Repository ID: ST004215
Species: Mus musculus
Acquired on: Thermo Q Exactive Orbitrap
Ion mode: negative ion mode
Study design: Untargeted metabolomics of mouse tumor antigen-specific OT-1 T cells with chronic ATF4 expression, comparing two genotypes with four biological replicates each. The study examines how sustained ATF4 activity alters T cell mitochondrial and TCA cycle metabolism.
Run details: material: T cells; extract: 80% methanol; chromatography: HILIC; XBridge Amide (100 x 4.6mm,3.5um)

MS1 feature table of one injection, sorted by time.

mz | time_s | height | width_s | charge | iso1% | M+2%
168.991 | 655 | 8.9e4 | 19 | - | - | -
88.849 | 655 | 3.9e4 | 19 | - | - | -
116.043 | 655 | 3.3e4 | 117 | - | - | -
203.067 | 655 | 2.9e4 | 9 | - | - | -
90.019 | 655 | 2.3e4 | 9 | - | - | -
164.079 | 655 | 1.9e4 | 12 | - | - | -
229.098 | 655 | 1.6e4 | 12 | - | - | -
332.031 | 657 | 6.4e4 | 10 | - | - | -
89.036 | 657 | 6.0e4 | 27 | - | - | -
293.176 | 657 | 3.6e4 | 71 | - | - | -
156.030 | 657 | 2.3e4 | 27 | - | - | -
174.088 | 659 | 1.7e5 | 19 | - | - | -
98.967 | 659 | 1.3e5 | 39 | - | - | -
243.098 | 659 | 4.7e4 | 10 | - | - | -
60.019 | 659 | 3.9e4 | 15 | - | - | -
175.061 | 659 | 1.6e4 | 10 | - | - | -
130.128 | 660 | 8.9e4 | 29 | - | - | -
128.031 | 660 | 5.5e4 | 34 | - | - | -
205.072 | 660 | 2.4e4 | 39 | - | - | -
141.062 | 660 | 2.0e4 | 39 | - | - | -
187.051 | 660 | 1.7e4 | 21 | - | - | -
127.076 | 660 | 1.6e4 | 14 | - | - | -
99.006 | 662 | 7.9e4 | 33 | - | - | -
116.067 | 662 | 6.7e4 | 56 | - | - | -
337.055 | 662 | 5.7e4 | 29 | - | - | -
130.071 | 662 | 5.4e4 | 22 | - | - | -
141.011 | 662 | 4.2e4 | 66 | - | - | -
129.092 | 662 | 2.5e4 | 22 | - | - | -
60.020 | 662 | 2.3e4 | 19 | - | - | -
200.140 | 662 | 2.1e4 | 21 | - | - | -
201.113 | 662 | 2.0e4 | 38 | - | - | -
228.205 | 662 | 1.6e4 | 12 | - | - | -
178.963 | 664 | 5.4e4 | 10 | - | - | -
165.019 | 664 | 4.9e4 | 60 | - | - | -
118.076 | 664 | 3.0e4 | 53 | - | - | -
92.928 | 664 | 2.9e4 | 27 | - | - | -
216.919 | 664 | 2.4e4 | 9 | - | - | -
128.042 | 664 | 2.0e4 | 29 | - | - | -
130.957 | 664 | 2.0e4 | 17 | - | - | -
166.051 | 664 | 1.9e4 | 12 | - | - | -
